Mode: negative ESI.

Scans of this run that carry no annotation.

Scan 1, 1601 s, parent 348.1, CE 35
304.0 100
207.0 92
290.8 25
305.1 5
208.1 4

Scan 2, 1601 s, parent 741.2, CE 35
609.1 100
300.0 62
591.2 47
301.1 43
475.0 18
271.1 17
299.0 16
343.1 16
610.1 14
694.3 10
723.0 10
707.0 7
697.2 7
592.0 7

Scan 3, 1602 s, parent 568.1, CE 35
347.8 100
521.2 59
207.0 30
522.1 26
523.3 23
304.2 21
218.8 6
508.8 6
348.9 6
549.3 4
548.2 4
524.3 3

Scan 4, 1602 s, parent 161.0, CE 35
161.0 100
124.9 79
130.9 12
113.1 10
89.0 7
100.7 7
141.1 6
81.1 6
115.9 6
83.1 5
133.1 4
142.9 4
114.8 3
99.0 3

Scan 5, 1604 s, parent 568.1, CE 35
347.8 100
521.2 54
206.9 26
523.2 19
304.0 18
522.2 9
524.4 7
218.9 6
349.1 5
508.8 5
470.8 4
405.5 4
500.8 4
347.2 4

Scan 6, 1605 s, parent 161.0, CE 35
160.9 100
125.0 79
131.1 17
99.1 15
129.0 6
96.9 4
132.9 4
102.9 3
112.0 3
125.8 3
101.0 3
115.0 3

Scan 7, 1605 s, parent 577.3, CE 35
340.9 100
530.6 33
306.0 28
179.0 20
531.8 18
508.7 9
529.8 8
341.9 8
452.1 5
322.7 5
221.1 4
304.6 4
507.8 4

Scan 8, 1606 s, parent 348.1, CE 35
207.0 100
304.0 98
290.9 27
305.2 4
278.9 3

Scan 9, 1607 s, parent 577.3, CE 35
340.8 100
530.5 21
306.1 21
178.9 19
341.8 13
531.5 13
323.0 9
508.6 8
509.7 6
532.9 6
250.7 5
220.9 4
507.7 4

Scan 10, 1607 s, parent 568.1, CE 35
347.8 100
207.1 26
523.3 25
304.1 22
521.1 16
522.0 10
218.8 9
500.6 5
524.3 5
498.4 4
508.9 4

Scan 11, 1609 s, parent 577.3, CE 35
340.8 100
306.1 41
530.7 33
179.0 20
531.6 14
529.7 12
323.0 11
220.9 10
250.7 9
341.9 8
473.2 6
507.5 6
508.5 4
281.2 3

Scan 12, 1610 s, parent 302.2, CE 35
242.2 100
218.9 53
284.3 44
270.2 29
243.3 23
282.3 12
285.3 9
271.2 6
233.0 5
169.1 5
283.4 4
245.7 3

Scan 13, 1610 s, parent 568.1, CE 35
347.9 100
304.1 22
207.0 20
523.2 14
521.4 12
522.1 11
524.3 8
432.7 5
219.0 3

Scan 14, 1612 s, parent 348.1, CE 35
304.0 100
207.0 96
290.8 26
305.1 6
208.1 5

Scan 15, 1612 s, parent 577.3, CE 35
340.8 100
306.1 42
530.8 20
179.0 19
531.8 10
508.2 8
341.8 8
508.9 8
530.0 6
221.0 5
558.2 4
559.5 4
323.0 4
509.6 4

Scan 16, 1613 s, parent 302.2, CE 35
242.2 100
284.1 34
219.0 34
270.1 19
243.2 13
285.3 7
154.9 7
282.3 5
164.1 5
156.0 5
256.1 4
232.9 4
271.1 3

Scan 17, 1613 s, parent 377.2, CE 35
331.0 100
332.0 19
308.0 4
308.9 4
358.3 4
359.3 4
334.2 3

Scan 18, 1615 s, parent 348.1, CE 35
207.0 100
304.0 98
290.8 25
305.1 6
208.1 5

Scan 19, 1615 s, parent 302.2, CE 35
242.1 100
284.2 63
218.9 35
270.0 30
243.2 18
282.1 13
285.2 10
232.8 9
155.1 7
156.4 4
266.1 4
233.9 4
169.1 3
257.4 3

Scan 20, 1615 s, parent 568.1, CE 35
348.0 100
207.0 15
304.1 14
523.2 12
521.2 9
548.4 5
524.4 5
500.9 4
499.8 4
219.0 4
498.9 3
522.1 3

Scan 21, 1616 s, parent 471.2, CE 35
427.0 100
402.9 5
401.9 4
424.0 4
263.0 4
424.8 4
426.0 3

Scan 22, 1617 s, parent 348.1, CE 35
207.0 100
304.1 94
290.9 28
305.1 5
208.1 3

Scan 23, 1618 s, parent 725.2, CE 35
593.1 100
575.0 85
285.0 49
284.0 41
255.0 31
594.1 27
576.1 22
327.1 18
309.1 17
459.1 11
326.4 8
356.9 7
338.9 7
257.1 6

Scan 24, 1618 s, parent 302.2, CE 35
242.1 100
219.0 47
284.2 43
270.0 34
282.1 21
243.1 15
155.1 12
255.1 10
232.9 9
171.0 8
266.2 6
246.0 6
285.1 6
283.5 5

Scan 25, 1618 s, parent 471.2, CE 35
427.1 100
426.5 24
402.9 7
402.2 6
386.8 4
424.5 4
412.8 3

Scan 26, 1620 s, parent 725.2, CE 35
575.0 100
593.1 96
285.0 61
284.0 40
576.2 31
594.2 29
255.1 26
327.0 25
309.1 13
257.1 12
283.1 6
286.1 6
326.1 6
393.2 6

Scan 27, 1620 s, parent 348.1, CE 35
207.0 100
304.0 100
290.9 26
305.0 5
208.0 4

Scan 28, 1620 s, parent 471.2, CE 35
427.0 100
403.0 5
428.1 4
442.4 3

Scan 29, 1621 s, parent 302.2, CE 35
219.0 100
242.2 100
284.2 91
270.2 53
243.2 21
271.1 17
282.1 16
256.7 15
255.0 13
155.1 13
157.0 12
232.8 10
285.3 10
233.9 8

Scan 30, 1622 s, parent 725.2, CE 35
593.0 100
575.0 97
285.0 54
284.0 41
594.1 34
576.0 32
327.1 26
255.0 23
257.0 12
309.0 11
283.2 8
286.1 8
256.2 7
458.9 7

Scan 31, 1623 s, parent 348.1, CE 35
304.0 100
207.0 92
290.9 21
305.0 4
208.1 3

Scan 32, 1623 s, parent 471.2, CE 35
427.1 100
426.5 18
403.9 5
403.0 5
277.2 4
402.3 4
283.0 3

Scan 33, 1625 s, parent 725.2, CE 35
593.0 100
575.1 93
284.0 50
285.1 48
594.1 39
576.1 30
255.0 28
327.2 25
257.1 12
459.1 9
309.1 8
286.0 6
283.2 6
255.9 5

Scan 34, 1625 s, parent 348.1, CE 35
304.0 100
207.0 91
290.9 25
305.1 5

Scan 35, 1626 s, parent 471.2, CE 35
426.9 100
425.8 14
403.0 8
424.9 8
424.0 8
277.1 5
263.1 4
388.0 4
304.1 4
452.3 3
402.3 3
289.6 3
309.0 3

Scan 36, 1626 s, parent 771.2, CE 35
301.0 100
723.2 58
463.1 44
724.8 37
726.9 36
725.9 35
724.1 34
748.9 34
752.4 33
704.3 29
703.0 29
609.1 20
700.8 19
516.8 17

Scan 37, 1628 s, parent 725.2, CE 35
593.0 100
575.1 88
285.0 44
284.1 40
594.1 33
576.2 29
255.0 22
327.0 20
257.0 9
283.2 7
309.1 7
328.1 7
393.1 6
357.0 5

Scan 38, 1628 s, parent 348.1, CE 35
304.0 100
207.0 96
290.9 27
305.0 5
208.0 4

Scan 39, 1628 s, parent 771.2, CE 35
301.0 100
724.6 73
723.3 36
701.8 27
751.8 26
703.7 24
749.0 23
748.3 23
689.2 22
737.3 21
343.1 20
463.1 20
637.1 19
302.1 17

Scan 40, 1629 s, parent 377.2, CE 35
330.9 100
332.0 16
179.0 10

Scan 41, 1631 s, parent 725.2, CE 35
593.1 100
575.1 88
285.1 48
284.0 44
327.0 26
594.1 25
576.1 25
255.1 24
309.1 10
257.1 9
286.1 7
459.0 7
256.3 6
357.0 6

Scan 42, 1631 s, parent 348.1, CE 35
207.0 100
304.0 97
290.8 27
305.1 5
278.9 3

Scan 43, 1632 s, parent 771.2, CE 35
723.6 100
702.5 52
463.0 51
301.1 38
466.3 34
724.7 28
464.2 21
387.1 20
725.5 17
634.1 17
743.2 16
637.0 16
466.9 16
674.8 15

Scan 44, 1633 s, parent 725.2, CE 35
575.0 100
593.1 96
285.0 47
284.0 40
594.0 35
255.0 27
576.0 27
327.1 24
257.0 14
308.9 9
285.9 7
677.9 7
459.1 5
678.8 5

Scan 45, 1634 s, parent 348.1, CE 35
304.0 100
207.0 99
290.8 28
305.0 5
208.1 4
278.9 3

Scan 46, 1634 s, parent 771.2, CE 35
301.1 100
724.1 91
724.9 63
702.7 54
723.2 36
300.4 34
701.6 31
633.4 26
638.1 25
746.4 22
463.0 21
700.8 19
727.0 18
728.6 18

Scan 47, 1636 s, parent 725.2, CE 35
575.1 100
593.1 98
285.0 45
284.0 41
576.1 32
594.2 29
255.0 28
327.0 28
677.8 14
286.2 11
257.0 10
309.0 10
357.1 6
326.0 6

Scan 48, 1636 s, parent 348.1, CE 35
304.0 100
206.9 90
290.8 24
305.1 5
207.9 3

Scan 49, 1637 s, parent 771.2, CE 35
301.0 100
724.8 42
703.0 36
702.0 36
722.9 33
726.9 30
725.8 24
609.1 19
749.0 19
302.1 19
750.8 16
546.3 15
751.6 14
573.2 13

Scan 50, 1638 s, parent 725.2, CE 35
593.1 100
575.1 92
285.0 47
284.0 42
594.1 24
255.0 21
576.1 19
677.8 19
327.2 16
309.0 12
257.0 11
326.5 7
286.0 7
256.0 7

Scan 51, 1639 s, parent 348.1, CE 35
304.0 100
207.0 94
290.9 26
305.0 6
208.0 3

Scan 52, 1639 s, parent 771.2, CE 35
300.9 100
609.3 26
703.3 17
725.3 15
723.7 15
702.3 14
752.9 12
749.0 11
302.1 10
673.0 9
636.0 7
586.3 6
713.8 6
737.9 5

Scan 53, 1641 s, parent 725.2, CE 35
575.2 100
593.1 93
284.0 48
285.0 45
677.8 34
594.1 33
327.0 27
576.2 26
255.0 25
257.0 14
393.2 10
309.0 8
676.8 6
678.9 6

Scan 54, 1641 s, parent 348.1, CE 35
304.0 100
207.0 89
290.9 23
305.0 6
208.0 4

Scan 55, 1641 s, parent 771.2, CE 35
300.9 100
302.1 19
299.7 13
703.6 11
725.9 9
609.4 9
724.2 9
610.2 7
753.1 7
673.2 6
637.2 6
726.9 6
547.0 6
723.1 6

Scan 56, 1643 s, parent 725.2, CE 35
593.1 100
575.1 82
284.0 46
285.0 44
594.2 29
255.0 27
576.1 25
677.9 23
327.0 23
309.0 12
256.9 12
677.0 10
678.9 8
255.9 7

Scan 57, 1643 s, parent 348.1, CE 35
304.0 100
207.0 91
290.8 27
305.0 4
208.1 3

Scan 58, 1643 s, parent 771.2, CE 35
301.0 100
302.1 11
703.4 10
725.2 9
723.0 9
726.0 9
749.0 8
591.0 8
460.4 7
723.8 6
704.8 6
752.2 5
462.8 5
737.1 5

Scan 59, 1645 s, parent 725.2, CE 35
575.1 100
593.1 94
285.1 42
284.0 38
594.0 28
677.8 23
255.0 22
576.2 22
327.1 20
309.0 9
676.8 9
257.1 8
459.0 6
430.9 6

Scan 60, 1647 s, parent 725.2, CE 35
593.1 100
575.1 99
285.0 47
284.0 42
594.1 33
576.2 27
677.9 24
327.0 22
255.0 21
256.9 16
677.2 12
459.1 10
309.1 9
678.9 8
